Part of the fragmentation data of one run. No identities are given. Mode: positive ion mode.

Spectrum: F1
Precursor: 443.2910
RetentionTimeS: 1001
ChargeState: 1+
mass: [425.308,407.347,426.262,389.277,424.319,408.322,415.139,299.242,303.194,345.279]
rel_int: [100.0,25.9,19.7,8.1,6.7,4.3,3.8,3.6,3.4,3.3]

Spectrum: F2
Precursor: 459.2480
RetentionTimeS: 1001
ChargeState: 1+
mass: [441.216,442.108,431.189,423.299,432.231,429.245,413.112,414.125,405.225,424.293]
rel_int: [100.0,65.0,44.8,35.2,31.4,21.1,20.3,18.5,12.6,12.3]

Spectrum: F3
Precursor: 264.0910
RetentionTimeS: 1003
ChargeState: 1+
mass: [195.072,167.046,206.052,235.008,236.069,212.996,207.129,195.973,221.097,219.145]
rel_int: [100.0,33.9,14.3,14.3,11.2,8.9,8.8,7.9,7.4,6.9]

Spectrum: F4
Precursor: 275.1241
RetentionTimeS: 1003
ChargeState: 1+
mass: [247.167,257.114,231.219,248.160,256.101,246.092,258.040,232.050,229.205,239.212]
rel_int: [100.0,62.2,50.0,41.1,29.8,26.7,24.8,24.5,22.3,20.5]

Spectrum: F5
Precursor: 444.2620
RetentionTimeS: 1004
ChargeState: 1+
mass: [426.285,425.260,427.287,313.113,398.156,330.042,295.107,416.167,429.141,417.139]
rel_int: [100.0,67.8,30.4,29.3,22.1,21.3,15.4,15.2,14.9,14.0]

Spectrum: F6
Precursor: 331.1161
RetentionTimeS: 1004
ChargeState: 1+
mass: [241.161,213.086,304.243,295.118,303.151,313.092,285.118,239.132,271.023,267.114]
rel_int: [100.0,78.3,76.8,74.4,63.8,56.2,52.0,43.1,38.3,32.7]

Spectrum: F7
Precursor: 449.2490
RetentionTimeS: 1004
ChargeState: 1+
mass: [318.141,279.224,170.989,336.183,431.217,319.103,403.242,280.131,290.212,404.232]
rel_int: [100.0,93.0,25.3,23.6,19.5,15.1,11.5,11.2,10.4,6.0]

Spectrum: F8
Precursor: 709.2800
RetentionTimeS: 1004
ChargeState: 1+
mass: [652.309,432.152,606.257,634.303,635.307,607.173,653.196,433.201,608.178,654.349]
rel_int: [100.0,98.1,82.3,74.6,32.1,28.0,22.8,17.5,16.0,12.2]

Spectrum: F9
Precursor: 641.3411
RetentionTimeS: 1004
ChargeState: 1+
mass: [613.317,494.271,614.296,324.179,528.181,606.229,495.280,529.191,584.258,425.365]
rel_int: [100.0,22.4,14.5,8.8,8.6,7.0,5.6,5.4,5.2,4.7]

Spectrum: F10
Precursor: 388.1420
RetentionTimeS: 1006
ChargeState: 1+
mass: [247.093,248.055,275.117,360.148,291.050,344.161,276.079,345.127,292.032,361.107]
rel_int: [100.0,22.3,15.2,8.0,7.0,6.2,3.2,1.8,1.7,1.4]

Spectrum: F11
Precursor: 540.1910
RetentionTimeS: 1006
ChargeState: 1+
mass: [522.246,521.243,512.185,443.182,483.167,495.135,523.214,494.215,511.240,399.078]
rel_int: [100.0,63.7,62.1,45.9,43.2,35.6,35.0,33.2,27.1,24.9]

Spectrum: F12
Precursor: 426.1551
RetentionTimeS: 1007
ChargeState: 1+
mass: [378.132,380.168,408.158,309.097,379.156,381.114,327.070,409.110,310.073,407.312]
rel_int: [100.0,55.2,51.1,38.6,27.4,13.9,13.9,13.5,9.6,5.5]

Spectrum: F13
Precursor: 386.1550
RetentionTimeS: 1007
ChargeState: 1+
mass: [272.101,255.141,254.070,271.105,144.075,273.112,269.093,145.064,368.104,256.020]
rel_int: [100.0,51.4,46.5,36.0,17.5,13.7,12.5,11.4,7.9,7.5]

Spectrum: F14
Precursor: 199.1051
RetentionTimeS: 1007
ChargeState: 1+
mass: [183.122,130.097,184.162,169.118,170.099,131.079,156.112,157.083,168.054,158.055]
rel_int: [100.0,91.7,89.4,68.5,66.5,56.7,45.8,41.7,26.7,24.1]

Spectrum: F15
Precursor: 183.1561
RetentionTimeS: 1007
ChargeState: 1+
mass: [155.119,138.121,127.118,156.119,69.983,139.168,98.011,86.061,109.995,165.093]
rel_int: [100.0,99.1,17.2,10.0,7.5,5.5,1.8,1.6,1.2,1.1]

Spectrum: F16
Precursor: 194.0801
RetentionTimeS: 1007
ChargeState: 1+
mass: [175.122,105.098,166.019,165.103,167.009,107.102,70.096,138.074,176.053,133.108]
rel_int: [100.0,40.4,40.2,30.9,27.5,26.4,25.9,20.5,18.2,16.1]

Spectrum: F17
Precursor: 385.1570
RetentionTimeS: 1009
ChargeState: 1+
mass: [271.113,254.064,144.079,272.107,268.111,242.098,255.008,226.106,367.126,368.115]
rel_int: [100.0,82.5,19.9,19.3,16.7,10.8,9.7,6.7,5.5,5.5]

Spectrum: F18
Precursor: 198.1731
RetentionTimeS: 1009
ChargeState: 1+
mass: [183.148,130.090,169.049,156.107,170.091,157.097,168.104,184.163,181.076,142.059]
rel_int: [100.0,79.2,62.4,29.4,26.9,24.0,17.5,16.8,14.3,11.6]

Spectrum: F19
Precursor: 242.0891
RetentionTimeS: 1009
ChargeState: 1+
mass: [214.073,169.089,130.096,186.093,215.072,197.021,199.105,225.065,118.125,182.112]
rel_int: [100.0,31.4,25.4,20.0,9.9,8.4,8.3,6.7,4.6,4.0]

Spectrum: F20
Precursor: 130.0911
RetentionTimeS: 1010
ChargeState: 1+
mass: [84.045,115.100,112.012]
rel_int: [100.0,16.9,10.4]

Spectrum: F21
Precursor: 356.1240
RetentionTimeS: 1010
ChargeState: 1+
mass: [170.069,328.118,187.080,327.148,329.187,311.134,338.285,310.037,258.993,142.004]
rel_int: [100.0,61.9,28.4,17.8,17.8,14.9,14.8,9.9,9.7,7.6]

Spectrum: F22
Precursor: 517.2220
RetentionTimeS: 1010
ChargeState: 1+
mass: [343.146,459.157,499.248,269.063,401.240,500.200,325.158,472.124,443.226,498.255]
rel_int: [100.0,58.1,56.4,33.8,31.1,30.8,23.9,20.5,18.4,16.5]

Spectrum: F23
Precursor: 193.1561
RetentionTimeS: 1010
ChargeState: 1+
mass: [175.141,117.117,145.115,99.037,157.111,85.010,115.100,87.048,73.062,75.106]
rel_int: [100.0,57.7,54.4,44.9,41.9,19.3,5.4,4.0,3.3,2.7]

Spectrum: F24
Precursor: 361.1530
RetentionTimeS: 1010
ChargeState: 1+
mass: [287.101,269.077,225.122,317.143,224.102,243.106,343.126,150.028,304.822,131.932]
rel_int: [100.0,90.6,61.1,22.8,14.7,8.9,8.4,8.0,6.0,4.4]

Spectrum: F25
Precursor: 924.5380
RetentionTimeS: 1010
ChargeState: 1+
mass: [811.433,896.464,754.393,641.342,601.322,812.420,573.308,897.475,613.327,755.397]
rel_int: [100.0,31.9,26.8,15.9,14.8,13.4,8.4,5.6,4.6,4.3]

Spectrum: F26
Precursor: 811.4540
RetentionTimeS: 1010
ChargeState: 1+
mass: [754.423,641.315,488.235,613.322,755.406,642.302,460.249,494.287,614.365,324.216]
rel_int: [100.0,75.8,54.5,49.2,42.7,30.6,27.7,24.7,17.2,16.7]

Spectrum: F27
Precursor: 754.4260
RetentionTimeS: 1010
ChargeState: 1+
mass: [641.331,642.342,613.339,726.423,431.188,614.338,324.248,318.176,494.298,727.448]
rel_int: [100.0,31.6,17.2,16.3,11.2,8.3,8.0,6.7,5.7,5.2]

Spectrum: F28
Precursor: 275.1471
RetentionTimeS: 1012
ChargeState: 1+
mass: [257.173,247.043,248.150,229.182,258.072,190.120,246.301,187.062,218.998,203.238]
rel_int: [100.0,93.9,79.0,38.4,29.9,21.0,19.6,19.2,17.7,17.2]

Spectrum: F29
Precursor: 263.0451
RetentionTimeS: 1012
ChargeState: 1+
mass: [207.093,235.095,206.175,195.058,221.174,195.847,193.165,148.887,221.917,209.017]
rel_int: [100.0,94.8,81.2,65.6,50.7,11.6,11.0,10.3,9.7,9.4]

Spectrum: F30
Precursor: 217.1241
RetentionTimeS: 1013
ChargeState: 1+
mass: [159.108,147.097,199.181,145.128,175.105,189.181,157.140,173.212,161.070,143.089]
rel_int: [100.0,82.7,70.1,54.6,36.9,20.9,12.0,11.4,8.8,6.7]

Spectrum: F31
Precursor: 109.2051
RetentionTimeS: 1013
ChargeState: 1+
mass: [67.061,81.056,68.070,89.004,79.044]
rel_int: [100.0,33.6,5.8,4.0,1.9]

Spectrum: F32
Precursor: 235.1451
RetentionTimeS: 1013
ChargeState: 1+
mass: [217.171,109.131,147.124,189.191,193.144,145.104,199.137,159.141,218.018,175.080]
rel_int: [100.0,26.7,25.4,5.7,5.3,4.5,4.2,3.5,2.9,2.8]

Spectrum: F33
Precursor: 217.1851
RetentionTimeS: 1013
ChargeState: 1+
mass: [147.062,159.084,145.046,175.073,199.142,160.058,157.114,173.171,161.184,148.049]
rel_int: [100.0,95.4,65.0,38.3,31.5,12.5,9.6,8.2,5.3,4.6]

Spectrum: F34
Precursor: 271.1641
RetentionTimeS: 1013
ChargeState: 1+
mass: [256.111,269.158,254.036,257.090,154.062,255.022,244.133,243.159,242.161,268.118]
rel_int: [100.0,25.2,22.5,22.4,10.1,8.4,6.8,4.6,3.4,2.3]

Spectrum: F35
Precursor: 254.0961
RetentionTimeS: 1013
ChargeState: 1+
mass: [226.068,169.077,227.079,197.148,170.084,211.098,225.249,210.141,198.153,183.130]
rel_int: [100.0,27.8,19.6,16.5,9.0,7.3,6.9,4.6,3.5,3.2]

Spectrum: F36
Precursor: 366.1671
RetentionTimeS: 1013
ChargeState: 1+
mass: [338.175,348.193,347.180,271.204,349.123,339.159,269.082,337.261,310.175,320.089]
rel_int: [100.0,58.5,40.5,25.8,20.3,18.1,14.4,12.2,12.1,11.4]

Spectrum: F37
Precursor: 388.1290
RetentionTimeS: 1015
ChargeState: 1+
mass: [247.088,248.076,274.997,360.186,344.194,290.954,369.214,275.979,370.214,359.257]
rel_int: [100.0,24.0,16.3,9.6,8.0,7.3,7.0,4.1,3.4,3.2]

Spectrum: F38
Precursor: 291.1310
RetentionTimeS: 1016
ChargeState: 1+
mass: [262.988,281.070,263.958,245.184,282.130,276.119,247.080,234.099,235.190,132.102]
rel_int: [100.0,20.3,12.9,5.6,3.2,2.6,1.9,1.9,1.6,1.5]

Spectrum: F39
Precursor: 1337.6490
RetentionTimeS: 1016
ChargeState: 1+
mass: [1319.603,1320.566,1309.637,1310.634,1224.484,1206.548,1167.616,866.365,1302.507,1225.446]
rel_int: [100.0,52.0,46.8,25.1,21.7,17.3,15.1,12.8,12.4,11.7]

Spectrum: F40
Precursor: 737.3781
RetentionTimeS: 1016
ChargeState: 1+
mass: [719.333,720.305,709.439,606.316,624.363,718.412,467.118,701.350,482.461,625.469]
rel_int: [100.0,36.4,14.2,10.3,8.3,8.1,6.6,5.9,5.6,4.6]

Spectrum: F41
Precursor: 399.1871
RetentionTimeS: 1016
mass: [284.106,286.224,371.142,171.015,256.200,327.910,380.316,229.035,200.915,143.099]
rel_int: [100.0,79.6,68.2,38.1,33.7,19.8,11.5,11.2,9.0,8.7]

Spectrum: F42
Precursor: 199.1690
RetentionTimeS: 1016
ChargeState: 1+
mass: [86.066,136.101,153.164,171.148,154.136,181.102,143.068,172.048,137.009,131.054]
rel_int: [100.0,47.6,44.4,30.7,23.3,18.0,13.1,8.7,5.4,5.3]

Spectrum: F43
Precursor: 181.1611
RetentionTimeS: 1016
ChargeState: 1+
mass: [153.153,86.027,113.106,69.977,154.054,136.098,124.147,164.996,68.034,164.096]
rel_int: [100.0,53.0,13.3,11.1,10.9,7.1,5.1,4.7,4.5,2.9]

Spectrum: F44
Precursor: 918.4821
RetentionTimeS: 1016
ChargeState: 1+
mass: [805.409,833.370,748.351,595.348,834.420,806.346,765.374,635.265,749.381,791.359]
rel_int: [100.0,78.7,54.3,33.6,32.6,32.3,30.4,29.2,21.3,18.5]

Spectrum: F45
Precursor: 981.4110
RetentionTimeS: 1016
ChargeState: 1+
mass: [765.395,811.354,924.370,766.398,925.367,812.396,698.279,963.436,906.462,595.346]
rel_int: [100.0,68.8,56.1,48.9,41.5,40.8,34.0,31.9,27.0,26.1]

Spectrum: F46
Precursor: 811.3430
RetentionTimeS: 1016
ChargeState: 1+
mass: [595.274,754.311,641.312,698.320,596.283,755.293,736.322,793.425,699.231,527.202]
rel_int: [100.0,77.5,49.7,48.6,36.2,32.0,26.9,26.0,25.5,13.0]

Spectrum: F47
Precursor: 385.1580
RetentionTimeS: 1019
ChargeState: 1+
mass: [271.102,254.022,272.168,144.072,268.059,254.973,242.258,368.093,367.143,226.100]
rel_int: [100.0,77.1,24.4,24.1,21.5,20.2,10.1,8.1,7.2,6.4]

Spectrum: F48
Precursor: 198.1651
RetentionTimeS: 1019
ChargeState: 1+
mass: [183.121,130.016,169.036,169.959,156.053,171.109,142.117,157.051,168.034,181.138]
rel_int: [100.0,71.0,67.1,32.5,25.4,23.1,21.2,19.6,18.2,17.5]

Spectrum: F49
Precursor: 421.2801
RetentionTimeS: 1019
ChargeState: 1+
mass: [403.292,335.274,376.172,281.144,393.178,404.151,291.214,365.230,297.245,392.274]
rel_int: [100.0,51.7,32.3,30.1,29.8,24.1,21.4,19.4,13.3,11.3]

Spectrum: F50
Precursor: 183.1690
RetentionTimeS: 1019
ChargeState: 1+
mass: [155.138,138.126,127.098,156.136,139.001,70.005,165.034,126.142,128.088,165.956]
rel_int: [100.0,99.2,14.6,8.2,7.9,6.4,2.1,1.6,1.2,1.1]

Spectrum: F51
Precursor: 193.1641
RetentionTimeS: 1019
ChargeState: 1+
mass: [175.178,105.075,165.123,166.078,107.138,70.059,152.075,164.081,119.134,133.124]
rel_int: [100.0,40.4,32.6,28.9,28.4,19.5,14.1,8.3,8.0,7.8]

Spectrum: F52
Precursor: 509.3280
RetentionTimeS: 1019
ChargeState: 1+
mass: [473.326,491.288,455.311,437.297,492.148,490.275,472.689,307.191,482.193,325.210]
rel_int: [100.0,79.4,35.2,12.5,10.1,9.3,8.8,7.5,4.8,4.7]

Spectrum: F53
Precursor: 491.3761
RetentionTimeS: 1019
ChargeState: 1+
mass: [473.329,455.359,437.373,307.289,474.122,472.299,419.321,331.198,289.255,456.098]
rel_int: [100.0,54.2,17.0,8.3,7.1,5.3,4.6,3.8,3.8,3.0]

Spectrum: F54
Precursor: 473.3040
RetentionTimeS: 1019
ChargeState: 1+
mass: [455.377,437.371,456.299,438.282,419.329,387.247,369.244,333.223,331.299,351.251]
rel_int: [100.0,45.1,18.1,10.9,7.4,6.3,5.4,5.2,3.7,3.4]

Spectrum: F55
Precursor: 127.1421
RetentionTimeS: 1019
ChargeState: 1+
mass: [99.074,82.103,69.987,100.101,98.023,110.056,83.070,71.042,109.105]
rel_int: [100.0,44.6,17.5,5.1,4.6,1.9,1.5,1.4,1.3]

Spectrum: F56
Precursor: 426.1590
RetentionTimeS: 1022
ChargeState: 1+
mass: [378.169,408.188,380.152,379.137,309.108,409.145,381.136,327.158,332.146,261.079]
rel_int: [100.0,45.9,36.4,23.3,22.2,10.8,9.7,8.7,5.5,4.4]

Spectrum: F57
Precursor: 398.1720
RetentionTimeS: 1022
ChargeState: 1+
mass: [380.106,326.119,381.104,327.023,307.977,308.997,379.416,353.156,301.127,285.228]
rel_int: [100.0,82.4,25.3,9.6,7.4,7.2,6.7,4.9,4.4,4.2]

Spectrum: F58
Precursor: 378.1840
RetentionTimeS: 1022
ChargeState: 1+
mass: [261.106,332.137,333.126,262.035,279.163,233.087,280.162,234.041,251.110,333.925]
rel_int: [100.0,92.5,58.1,40.8,39.9,11.4,11.2,5.4,3.6,2.2]

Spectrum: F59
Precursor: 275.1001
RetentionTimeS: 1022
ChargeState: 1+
mass: [247.108,257.177,248.072,246.123,229.184,256.055,265.047,230.078,233.041,217.882]
rel_int: [100.0,35.6,30.1,20.1,12.2,10.5,9.9,6.6,6.4,6.4]

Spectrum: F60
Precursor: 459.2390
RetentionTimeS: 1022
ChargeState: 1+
mass: [374.181,375.132,267.124,295.140,442.234,340.207,227.086,362.153,285.238,345.100]
rel_int: [100.0,19.0,12.6,7.8,7.7,7.4,7.2,5.1,4.4,4.0]

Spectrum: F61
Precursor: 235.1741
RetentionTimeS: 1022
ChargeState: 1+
mass: [217.133,147.141,109.090,207.177,193.148,206.092,189.194,218.035,175.152,208.108]
rel_int: [100.0,24.8,19.1,11.0,8.5,7.5,6.8,6.7,5.1,4.2]

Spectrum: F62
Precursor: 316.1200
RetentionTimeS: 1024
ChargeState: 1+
mass: [270.097,168.083,288.080,225.110,169.107,167.103,180.111,271.085,103.091,181.091]
rel_int: [100.0,81.2,29.5,27.3,26.6,26.4,25.8,25.1,18.8,17.1]

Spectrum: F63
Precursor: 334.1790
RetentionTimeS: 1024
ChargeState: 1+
mass: [288.146,316.116,289.148,306.179,260.142,168.149,270.175,317.095,185.090,186.072]
rel_int: [100.0,24.6,23.4,8.1,7.8,7.7,7.3,7.1,4.1,2.8]

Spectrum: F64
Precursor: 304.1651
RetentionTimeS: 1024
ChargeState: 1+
mass: [258.114,259.113,155.120,156.062,276.203,168.056,154.162,90.972,277.135,213.136]
rel_int: [100.0,21.6,20.4,12.0,10.3,5.3,5.0,4.9,3.8,3.1]

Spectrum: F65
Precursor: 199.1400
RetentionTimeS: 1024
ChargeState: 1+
mass: [86.046,136.087,153.110,171.118,181.152,154.158,143.104,131.020,172.054,170.037]
rel_int: [100.0,56.3,43.2,31.9,28.8,26.9,13.2,8.3,7.6,6.5]

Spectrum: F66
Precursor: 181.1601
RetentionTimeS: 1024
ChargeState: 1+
mass: [153.096,86.058,154.099,113.043,69.991,136.105,68.080,165.087,124.109,164.040]
rel_int: [100.0,54.3,12.7,12.6,11.5,10.1,7.4,6.1,3.0,2.7]

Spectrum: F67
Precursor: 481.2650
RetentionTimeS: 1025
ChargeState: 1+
mass: [339.161,463.266,390.148,464.239,301.101,250.147,398.256,221.110,334.118,396.136]
rel_int: [100.0,99.0,45.0,41.8,38.7,38.6,30.6,28.1,20.8,20.5]

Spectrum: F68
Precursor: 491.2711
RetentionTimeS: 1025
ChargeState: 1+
mass: [473.282,455.280,474.211,437.335,362.205,463.184,447.215,464.182,394.099,307.174]
rel_int: [100.0,39.4,17.2,9.3,6.1,6.0,5.3,5.2,4.1,4.1]

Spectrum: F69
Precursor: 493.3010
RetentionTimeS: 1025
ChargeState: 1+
mass: [474.304,475.312,457.280,439.370,456.296,476.304,465.190,464.218,421.232,448.186]
rel_int: [100.0,97.2,78.4,34.6,26.4,22.9,15.2,12.5,9.0,8.8]

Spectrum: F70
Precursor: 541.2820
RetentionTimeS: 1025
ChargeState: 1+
mass: [513.252,523.242,514.228,416.182,444.211,524.199,497.234,281.217,280.199,428.132]
rel_int: [100.0,34.2,23.0,20.1,17.0,11.4,8.7,7.0,6.8,6.2]

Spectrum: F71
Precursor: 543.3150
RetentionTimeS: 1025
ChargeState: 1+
mass: [507.346,489.376,525.358,514.265,526.235,471.310,524.290,515.299,516.184,429.169]
rel_int: [100.0,92.8,89.9,42.6,33.1,27.4,26.3,18.7,15.4,13.7]

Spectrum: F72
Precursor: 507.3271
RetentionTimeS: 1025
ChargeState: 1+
mass: [489.328,471.335,453.258,211.200,281.199,488.520,193.134,337.192,435.219,490.253]
rel_int: [100.0,37.3,12.7,6.4,5.6,5.3,4.2,3.8,3.2,3.1]

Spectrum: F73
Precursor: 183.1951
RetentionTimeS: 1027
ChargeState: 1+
mass: [155.159,127.046,156.148,139.184,70.057,86.017,164.959]
rel_int: [100.0,13.5,9.4,8.3,5.5,2.0,1.0]

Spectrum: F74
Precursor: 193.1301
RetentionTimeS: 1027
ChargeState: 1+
mass: [175.105,105.029,165.100,107.092,166.109,152.013,118.973,132.999,164.046,151.072]
rel_int: [100.0,32.7,22.7,20.5,19.4,9.5,8.7,8.1,7.9,7.9]

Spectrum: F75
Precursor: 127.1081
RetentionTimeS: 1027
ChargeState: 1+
mass: [99.084,82.029,70.050,97.986,100.112,109.093,71.004,110.016,83.063]
rel_int: [100.0,44.8,14.0,7.4,5.0,2.5,2.2,1.7,1.3]

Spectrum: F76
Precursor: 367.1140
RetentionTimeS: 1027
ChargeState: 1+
mass: [277.049,349.085,278.049,350.063,258.989,278.801,350.762]
rel_int: [100.0,36.0,15.0,5.6,2.1,1.5,1.1]

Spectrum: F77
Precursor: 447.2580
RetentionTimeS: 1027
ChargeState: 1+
mass: [419.166,429.156,430.347,349.094,333.123,420.236,401.202,428.271,402.945,402.175]
rel_int: [100.0,78.0,47.0,41.7,40.7,31.8,29.0,28.3,25.1,24.0]

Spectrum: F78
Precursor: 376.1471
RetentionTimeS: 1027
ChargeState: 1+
mass: [277.064,259.034,278.010,260.096,333.142,231.166,349.065,347.020,348.143,278.872]
rel_int: [100.0,26.0,21.0,6.0,3.0,1.4,1.3,1.2,1.1,1.1]

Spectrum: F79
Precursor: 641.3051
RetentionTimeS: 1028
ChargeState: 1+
mass: [613.339,494.251,614.320,324.311,597.257,612.443,454.222,527.137,623.178,478.124]
rel_int: [100.0,37.5,10.1,5.5,2.6,2.5,2.2,2.1,2.0,1.6]

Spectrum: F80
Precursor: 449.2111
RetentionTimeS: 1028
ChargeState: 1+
mass: [318.123,279.136,171.044,431.208,336.226,273.072,280.134,319.151,432.328,403.213]
rel_int: [100.0,79.6,16.1,14.5,13.5,12.5,10.6,9.8,6.4,5.4]

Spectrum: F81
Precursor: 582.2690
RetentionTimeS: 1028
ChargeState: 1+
mass: [469.246,470.260,468.120,412.183,554.239,555.265,431.187,413.490,497.273,471.026]
rel_int: [100.0,26.9,20.4,6.1,3.9,2.5,1.6,1.4,1.1,1.0]

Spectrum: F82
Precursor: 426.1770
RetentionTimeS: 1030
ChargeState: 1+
mass: [378.125,408.147,380.143,379.102,309.080,409.164,327.102,381.153,332.085,407.320]
rel_int: [100.0,43.6,35.4,24.8,22.3,13.3,9.4,9.0,4.6,4.4]

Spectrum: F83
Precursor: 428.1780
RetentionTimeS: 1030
mass: [379.139,409.153,381.163,310.123,380.189,378.149,341.053,409.973,328.118,382.200]
rel_int: [100.0,63.0,30.0,20.4,19.3,11.2,10.0,9.4,6.8,5.7]

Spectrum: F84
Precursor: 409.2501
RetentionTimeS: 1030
mass: [378.188,379.187,291.124,362.214,391.231,363.238,292.248,309.041,390.143,262.937]
rel_int: [100.0,49.5,46.7,42.6,35.7,27.4,22.0,19.6,13.9,12.3]

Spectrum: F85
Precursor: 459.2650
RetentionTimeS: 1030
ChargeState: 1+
mass: [374.134,375.119,267.257,227.157,340.133,442.201,362.204,295.195,285.276,345.137]
rel_int: [100.0,20.1,12.8,8.0,7.0,6.9,5.1,5.1,5.0,4.3]

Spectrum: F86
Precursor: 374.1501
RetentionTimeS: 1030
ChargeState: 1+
mass: [227.138,199.121,228.051,356.033,329.160,317.078,345.130,346.153,277.225,200.137]
rel_int: [100.0,11.3,10.9,5.9,4.3,2.9,2.6,2.3,2.2,1.6]

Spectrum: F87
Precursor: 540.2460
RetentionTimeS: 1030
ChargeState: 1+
mass: [512.285,513.280,443.228,415.201,522.233,280.110,496.282,252.143,427.151,523.246]
rel_int: [100.0,32.4,29.4,24.7,22.4,19.8,9.1,7.9,7.0,6.8]

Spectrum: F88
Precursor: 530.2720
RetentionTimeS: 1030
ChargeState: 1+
mass: [513.265,445.250,417.257,514.248,366.190,485.251,298.077,295.273,418.330,411.141]
rel_int: [100.0,73.8,57.3,44.5,28.3,20.4,18.3,15.8,14.1,13.1]

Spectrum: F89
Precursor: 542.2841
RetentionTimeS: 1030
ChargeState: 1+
mass: [513.241,523.241,444.208,416.195,514.206,415.001,524.237,281.145,497.300,496.243]
rel_int: [100.0,36.2,28.5,21.9,17.8,10.5,9.5,8.6,8.3,7.1]

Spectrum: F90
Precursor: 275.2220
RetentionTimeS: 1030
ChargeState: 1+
mass: [247.154,257.198,248.134,258.137,239.195,229.136,265.048,219.102,234.064,230.101]
rel_int: [100.0,43.9,38.9,21.7,12.6,10.1,8.3,6.3,5.8,5.3]

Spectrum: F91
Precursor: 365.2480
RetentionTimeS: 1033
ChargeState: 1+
mass: [347.185,348.233,322.093,196.122,309.941,252.078,346.189,233.275,307.201,276.198]
rel_int: [100.0,24.7,13.2,13.2,11.5,7.2,7.1,6.0,6.0,3.8]

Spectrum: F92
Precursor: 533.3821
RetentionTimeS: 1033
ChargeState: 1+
mass: [515.327,516.326,361.290,379.160,362.112,497.201,347.190,498.183,506.181,491.269]
rel_int: [100.0,64.3,29.0,8.8,7.8,6.3,4.4,4.3,3.8,3.4]

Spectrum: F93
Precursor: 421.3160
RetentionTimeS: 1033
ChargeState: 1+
mass: [403.289,404.230,335.296,281.146,379.264,365.231,393.262,376.233,279.142,225.200]
rel_int: [100.0,38.9,35.5,28.4,19.6,18.3,18.1,15.3,14.8,13.9]

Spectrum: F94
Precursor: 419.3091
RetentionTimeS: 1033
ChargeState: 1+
mass: [401.207,391.205,402.153,376.158,373.229,361.104,392.175,290.033,265.020,280.155]
rel_int: [100.0,71.1,50.7,29.9,21.2,20.4,17.3,17.2,16.7,14.7]

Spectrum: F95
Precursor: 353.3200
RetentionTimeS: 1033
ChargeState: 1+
mass: [213.149,267.304,335.235,239.182,159.138,325.306,268.242,199.095,265.173,183.143]
rel_int: [100.0,92.6,88.6,48.8,40.4,38.3,30.5,29.4,27.8,23.1]

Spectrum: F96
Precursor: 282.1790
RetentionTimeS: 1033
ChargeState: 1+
mass: [236.138,226.124,168.068,180.063,254.133,169.068,182.076,167.138,237.086,181.059]
rel_int: [100.0,80.3,77.4,66.7,57.2,40.4,35.3,34.4,20.5,13.0]

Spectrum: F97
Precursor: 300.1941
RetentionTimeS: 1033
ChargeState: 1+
mass: [254.131,255.145,282.177,168.091,185.085,198.146,236.101,226.186,272.120,186.123]
rel_int: [100.0,21.0,11.7,7.1,6.6,6.0,5.1,4.9,4.5,3.9]

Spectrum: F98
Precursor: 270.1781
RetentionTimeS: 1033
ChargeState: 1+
mass: [224.155,214.105,155.074,168.112,225.166,156.092,215.129,242.130,169.107,196.066]
rel_int: [100.0,60.8,20.7,18.6,17.6,13.2,10.4,9.0,4.6,2.9]

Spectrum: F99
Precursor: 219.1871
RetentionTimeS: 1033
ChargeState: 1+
mass: [149.194,147.108,201.168,191.167,159.124,109.122,107.089,133.120,71.014,163.082]
rel_int: [100.0,90.8,78.8,32.8,29.4,28.8,26.1,24.9,24.8,22.4]

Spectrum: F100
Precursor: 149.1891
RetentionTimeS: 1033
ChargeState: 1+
mass: [93.073,107.127,81.068,106.115,122.145,66.982,69.040,95.082,105.016,94.078]
rel_int: [100.0,79.8,29.3,3.2,2.7,2.7,2.1,2.0,1.9,1.6]

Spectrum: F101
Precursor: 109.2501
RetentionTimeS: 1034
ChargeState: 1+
mass: [67.023,81.074,67.979,91.079,79.022,102.008]
rel_int: [100.0,42.7,7.6,1.5,1.4,1.0]

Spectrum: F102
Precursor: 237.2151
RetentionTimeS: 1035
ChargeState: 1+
mass: [219.193,149.189,147.043,179.159,201.247,109.108,191.164,125.142,151.113,177.146]
rel_int: [100.0,60.3,10.5,7.6,7.2,6.6,6.6,6.5,6.2,5.9]

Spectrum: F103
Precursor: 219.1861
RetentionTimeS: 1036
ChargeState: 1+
mass: [149.140,147.174,70.990,201.142,145.165,127.148,107.056,191.228,105.068,119.030]
rel_int: [100.0,67.0,27.1,24.4,12.1,10.6,7.0,6.4,6.1,4.3]

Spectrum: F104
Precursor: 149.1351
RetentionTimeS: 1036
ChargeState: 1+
mass: [93.105,107.113,81.102,79.061,67.052,94.042,68.958,95.069,107.929]
rel_int: [100.0,77.4,37.6,3.8,3.6,2.9,2.5,2.0,1.3]

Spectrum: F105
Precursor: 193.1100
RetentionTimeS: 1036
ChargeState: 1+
mass: [175.172,166.030,105.101,107.146,165.145,70.032,133.143,164.094,87.060,151.191]
rel_int: [100.0,40.9,36.1,31.3,28.2,22.9,21.6,15.5,12.0,11.9]

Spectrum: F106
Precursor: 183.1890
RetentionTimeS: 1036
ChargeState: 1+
mass: [155.150,138.160,156.084,127.086,139.078,70.081,86.076,141.023,140.175,110.083]
rel_int: [100.0,93.0,11.6,10.9,7.2,4.8,2.5,1.1,1.1,1.0]

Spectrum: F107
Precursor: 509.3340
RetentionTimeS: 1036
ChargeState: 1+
mass: [473.321,491.315,455.286,490.480,437.299,492.162,480.197,482.153,481.249,474.236]
rel_int: [100.0,92.7,39.6,32.5,17.7,15.7,9.2,7.8,6.3,4.9]

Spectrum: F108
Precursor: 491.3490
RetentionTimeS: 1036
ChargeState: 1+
mass: [473.347,455.342,437.371,472.454,474.441,359.184,405.283,331.231,369.181,419.250]
rel_int: [100.0,43.3,10.7,6.3,3.7,3.6,2.3,1.7,1.7,1.7]

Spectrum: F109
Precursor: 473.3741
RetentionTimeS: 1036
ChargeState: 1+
mass: [455.335,456.315,437.380,438.288,285.127,223.214,387.299,211.074,369.235,388.412]
rel_int: [100.0,25.6,25.5,8.1,4.1,3.6,3.3,3.2,3.0,3.0]

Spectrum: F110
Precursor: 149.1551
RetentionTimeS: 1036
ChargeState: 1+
mass: [93.030,121.118,107.064,81.038,120.063,105.061,79.111,122.079,93.928,83.109]
rel_int: [100.0,79.4,71.8,31.5,6.6,5.7,5.6,4.1,3.5,3.0]

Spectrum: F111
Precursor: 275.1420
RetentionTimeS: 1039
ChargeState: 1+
mass: [247.096,257.184,247.967,187.135,215.000,239.166,259.887,163.129,229.133,245.972]
rel_int: [100.0,54.2,37.6,16.6,15.3,14.2,13.6,13.3,12.4,9.8]

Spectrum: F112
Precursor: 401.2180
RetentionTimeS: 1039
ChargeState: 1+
mass: [383.183,373.131,382.287,372.114,232.122,384.198,356.136,345.061,257.179,287.136]
rel_int: [100.0,35.5,31.9,26.7,26.6,26.1,19.9,19.4,18.5,17.4]

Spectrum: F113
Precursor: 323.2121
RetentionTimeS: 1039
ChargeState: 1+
mass: [277.192,164.072,210.142,278.099,295.261,255.149,141.068,211.066,305.066,135.025]
rel_int: [100.0,78.2,66.8,20.7,9.0,6.1,5.2,4.4,4.1,3.6]

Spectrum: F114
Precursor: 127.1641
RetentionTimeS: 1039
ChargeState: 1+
mass: [99.128,82.003,70.032,98.099,71.043,109.056,82.976]
rel_int: [100.0,41.2,12.5,5.1,2.4,1.5,1.4]

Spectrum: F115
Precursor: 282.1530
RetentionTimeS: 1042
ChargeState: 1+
mass: [226.071,236.173,180.065,182.086,168.155,254.169,167.070,169.068,227.026,237.149]
rel_int: [100.0,69.6,62.3,42.0,41.9,27.9,26.8,22.9,15.6,13.2]

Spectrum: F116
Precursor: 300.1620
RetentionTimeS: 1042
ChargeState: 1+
mass: [254.131,255.134,282.164,185.127,168.056,226.123,198.074,236.132,186.101,272.199]
rel_int: [100.0,19.3,12.8,7.1,6.8,6.4,6.2,5.9,4.7,4.3]

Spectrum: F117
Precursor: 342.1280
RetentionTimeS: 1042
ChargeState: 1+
mass: [324.153,296.155,298.149,312.203,325.152,300.119,272.147,314.133,297.211,278.228]
rel_int: [100.0,76.9,27.8,26.6,15.3,13.9,11.9,11.9,11.3,10.9]

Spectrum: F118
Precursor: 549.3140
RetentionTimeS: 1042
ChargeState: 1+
mass: [531.332,532.336,365.165,530.273,366.134,377.306,461.291,505.207,435.280,436.262]
rel_int: [100.0,46.8,21.1,16.9,8.2,8.2,6.1,5.9,5.2,5.1]

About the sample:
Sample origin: Trichophyton erinacei
Acquired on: Orbitrap Fusion
Sample: medium: Sabouraud dextrose broth; strain: IMI 101051; extract: HP-20 resin, acetone eluate; material: culture broth extract
Data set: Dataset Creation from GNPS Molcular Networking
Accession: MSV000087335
